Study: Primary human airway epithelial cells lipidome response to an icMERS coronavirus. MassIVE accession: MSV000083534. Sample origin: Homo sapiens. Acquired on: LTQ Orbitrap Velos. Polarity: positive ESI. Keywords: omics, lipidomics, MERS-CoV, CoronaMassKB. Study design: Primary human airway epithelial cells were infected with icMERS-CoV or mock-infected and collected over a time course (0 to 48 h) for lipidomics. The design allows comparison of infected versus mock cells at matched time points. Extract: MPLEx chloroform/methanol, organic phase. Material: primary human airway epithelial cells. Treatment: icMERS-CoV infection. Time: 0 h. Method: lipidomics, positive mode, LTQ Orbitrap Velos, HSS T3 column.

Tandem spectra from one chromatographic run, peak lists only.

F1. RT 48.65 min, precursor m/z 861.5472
n	m/z	Relative intensity %
1	601.621	100
2	843.613	77
3	479.243	70
4	497.281	44
5	501.233	34
6	844.703	32
7	699.598	22
8	676.778	15
9	776.664	14
10	298.982	13
11	579.334	13
12	845.383	12
13	499.378	10
14	339.373	10
15	825.612	10
16	505.398	9
17	805.563	9
18	483.315	9
19	581.346	9
20	507.412	8
21	619.292	8
22	818.520	8

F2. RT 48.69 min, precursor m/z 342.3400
n	m/z	Relative intensity %
1	282.315	100

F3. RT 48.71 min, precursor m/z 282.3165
n	m/z	Relative intensity %
1	265.239	100
2	264.193	51
3	222.153	40
4	210.267	15
5	225.273	15
6	170.185	13
7	221.230	12
8	239.257	12
9	199.186	11
10	207.224	9
11	223.095	9
12	236.181	8
13	167.843	7
14	212.126	7
15	226.242	7
16	240.261	7
17	164.814	7
18	246.211	6
19	183.193	5
20	128.101	4
21	195.128	4

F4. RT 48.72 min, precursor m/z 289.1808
n	m/z	Relative intensity %
1	106.086	100
2	135.117	69
3	271.170	60
4	163.146	59
5	121.101	58
6	232.171	57
7	149.133	53
8	205.123	51
9	217.917	50
10	114.092	41
11	178.966	38
12	162.016	35

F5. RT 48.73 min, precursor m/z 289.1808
n	m/z	Relative intensity %
1	271.315	100
2	229.144	50
3	272.229	46
4	114.132	22
5	247.248	20
6	205.756	17
7	209.222	17
8	231.205	17
9	177.203	15
10	245.142	13
11	227.259	12
12	261.234	11
13	201.111	9
14	231.845	9
15	169.211	9
16	273.055	8
17	165.120	8
18	69.024	8
19	171.189	8
20	104.102	8
21	199.189	7
22	150.037	7

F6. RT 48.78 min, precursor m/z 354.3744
n	m/z	Relative intensity %
1	354.372	100
2	103.075	33
3	163.133	2
4	119.070	2

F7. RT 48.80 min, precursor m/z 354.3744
n	m/z	Relative intensity %
1	103.067	100
2	175.083	67
3	337.264	38
4	336.349	19

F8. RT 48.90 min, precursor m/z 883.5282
n	m/z	Relative intensity %
1	623.528	100
2	282.980	77
3	601.567	35
4	641.561	6

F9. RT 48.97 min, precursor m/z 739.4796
n	m/z	Relative intensity %
1	184.029	100
2	680.442	56
3	721.611	54
4	679.570	31
5	255.221	19
6	184.990	18
7	681.468	18
8	722.568	14
9	720.769	12
10	703.603	11
11	256.266	11
12	556.593	10
13	663.481	9
14	227.244	8
15	665.574	8
16	608.932	7
17	641.632	7
18	664.315	7
19	228.163	7
20	475.375	7
21	483.477	6
22	602.587	6

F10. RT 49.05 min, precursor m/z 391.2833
n	m/z	Relative intensity %
1	279.124	100
2	148.985	100
3	113.082	33
4	261.008	21
5	166.978	18
6	71.090	13
7	373.388	6

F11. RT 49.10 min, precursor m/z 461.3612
n	m/z	Relative intensity %
1	307.171	100
2	321.216	83
3	141.060	67
4	289.154	51
5	155.068	37
6	99.102	31
7	303.158	31
8	85.089	29
9	443.395	18
10	148.987	10
11	167.094	9

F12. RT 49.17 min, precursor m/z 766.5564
n	m/z	Relative intensity %
1	625.592	100
2	490.336	28
3	749.618	23
4	748.557	18
5	184.049	17
6	377.285	15
7	707.356	12
8	512.147	7
9	339.355	7
10	409.211	5
11	390.278	5
12	428.400	5
13	269.255	4
14	516.494	4
15	459.328	4

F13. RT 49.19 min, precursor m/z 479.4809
n	m/z	Relative intensity %
1	461.446	100
2	151.044	86
3	443.452	82
4	193.157	72
5	123.034	66
6	109.074	65
7	125.049	55
8	165.099	46
9	111.072	45
10	137.087	44
11	179.106	35
12	139.034	34
13	191.112	27
14	153.072	26
15	435.439	26
16	207.141	24
17	233.161	19
18	319.300	16
19	419.457	16
20	235.197	13
21	275.179	12
22	417.342	12

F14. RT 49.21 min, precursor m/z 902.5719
n	m/z	Relative intensity %
1	184.072	100
2	146.982	83
3	606.169	50
4	786.317	49
5	607.792	48
6	98.946	44
7	525.461	41
8	331.330	41
9	170.118	40
10	459.306	38
11	715.669	38

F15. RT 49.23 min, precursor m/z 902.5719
n	m/z	Relative intensity %
1	752.680	100
2	844.591	57
3	884.876	42
4	726.659	37
5	885.720	32
6	842.597	31
7	762.537	30
8	768.515	23
9	717.761	23
10	774.688	20
11	705.467	20
12	722.570	18
13	761.878	18
14	739.676	16
15	803.859	16
16	255.979	15
17	718.635	15
18	723.868	14
19	561.431	14
20	634.506	14
21	884.237	14
22	716.970	14

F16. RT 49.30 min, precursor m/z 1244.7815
n	m/z	Relative intensity %
1	1062.936	100
2	1186.084	53
3	886.876	48
4	1208.979	35
5	831.628	34
6	1078.740	31
7	262.200	31
8	705.615	28
9	919.817	23
10	912.726	20
11	1226.675	18
12	988.646	18
13	1225.260	17
14	909.451	16
15	1135.031	16
16	959.824	15
17	1001.072	15
18	1171.671	13
19	275.199	13
20	1087.160	13
21	1213.795	12
22	752.836	11

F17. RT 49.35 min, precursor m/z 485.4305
n	m/z	Relative intensity %
1	485.436	100
2	149.059	99
3	185.158	54
4	267.701	52
5	178.919	51
6	332.196	49
7	350.029	49
8	322.822	48
9	144.854	47
10	181.862	46

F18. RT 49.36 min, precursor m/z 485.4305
n	m/z	Relative intensity %
1	467.424	100
2	468.425	50
3	466.710	30
4	429.424	19
5	300.270	18
6	425.349	13
7	427.274	11
8	476.474	10
9	398.464	8
10	149.118	8
11	448.729	8
12	395.224	8
13	439.455	7
14	369.340	7
15	409.445	7
16	233.267	7
17	317.342	7
18	253.238	7
19	399.999	6
20	173.136	6
21	257.112	6
22	430.514	6

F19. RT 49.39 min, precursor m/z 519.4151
n	m/z	Relative intensity %
1	265.271	100
2	264.268	84
3	109.101	4

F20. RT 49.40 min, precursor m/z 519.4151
n	m/z	Relative intensity %
1	264.263	100
2	265.261	67
3	501.533	42
4	272.336	8
5	463.479	8
6	483.558	6
7	266.041	5
8	461.477	5

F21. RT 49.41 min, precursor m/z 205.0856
n	m/z	Relative intensity %
1	187.210	100
2	149.065	86
3	130.109	38
4	163.180	35
5	145.082	23
6	177.194	20
7	135.153	16
8	164.021	15
9	146.191	15
10	134.121	9
11	153.191	6
12	133.110	6

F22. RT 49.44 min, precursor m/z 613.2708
n	m/z	Relative intensity %
1	596.208	100
2	239.197	40
3	339.989	19
4	595.127	8
5	339.381	5

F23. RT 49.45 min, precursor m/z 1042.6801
n	m/z	Relative intensity %
1	1024.813	100
2	556.641	11
3	538.617	10
4	537.575	8
5	862.790	7
6	880.624	6
7	1023.358	6

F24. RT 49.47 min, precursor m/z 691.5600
n	m/z	Relative intensity %
1	184.073	100
2	185.077	29
3	186.078	11
4	125.000	6

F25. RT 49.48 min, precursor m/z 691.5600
n	m/z	Relative intensity %
1	184.028	100
2	185.017	34
3	673.525	21
4	186.007	13

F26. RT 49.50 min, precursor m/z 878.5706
n	m/z	Relative intensity %
1	860.779	100
2	287.021	90
3	793.568	79
4	861.735	40
5	818.528	37
6	820.654	37
7	819.724	25
8	679.262	22
9	843.787	21
10	847.204	14
11	802.423	13
12	536.672	13
13	836.325	12
14	579.702	11
15	554.592	11
16	600.300	9
17	694.640	9
18	780.920	9
19	797.560	8
20	728.454	7
21	691.869	7
22	842.465	7

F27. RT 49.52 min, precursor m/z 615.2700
n	m/z	Relative intensity %
1	598.200	100
2	239.259	23
3	596.927	12
4	342.082	11
5	240.225	7
6	340.171	6
7	241.231	5

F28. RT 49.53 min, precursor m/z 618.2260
n	m/z	Relative intensity %
1	618.226	100
2	311.260	8
3	328.907	4
4	567.500	4
5	362.025	4
6	533.876	3
7	367.877	3
8	100.110	3
9	123.950	3
10	570.893	3
11	409.293	3
12	422.223	3

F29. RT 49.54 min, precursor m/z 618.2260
n	m/z	Relative intensity %
1	599.588	100
2	600.500	74
3	601.364	42
4	308.198	29
5	560.518	26
6	280.096	18
7	558.628	10
8	533.637	9
9	582.510	8
10	581.544	8
11	542.495	8
12	557.630	7
13	586.499	7
14	559.613	7
15	501.002	7
16	353.356	7
17	478.448	7
18	339.351	7
19	583.577	6
20	543.363	6
21	387.357	6
22	298.319	6

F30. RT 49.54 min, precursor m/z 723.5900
n	m/z	Relative intensity %
1	184.073	100
2	185.077	27
3	186.077	10
4	540.474	9
5	664.466	4
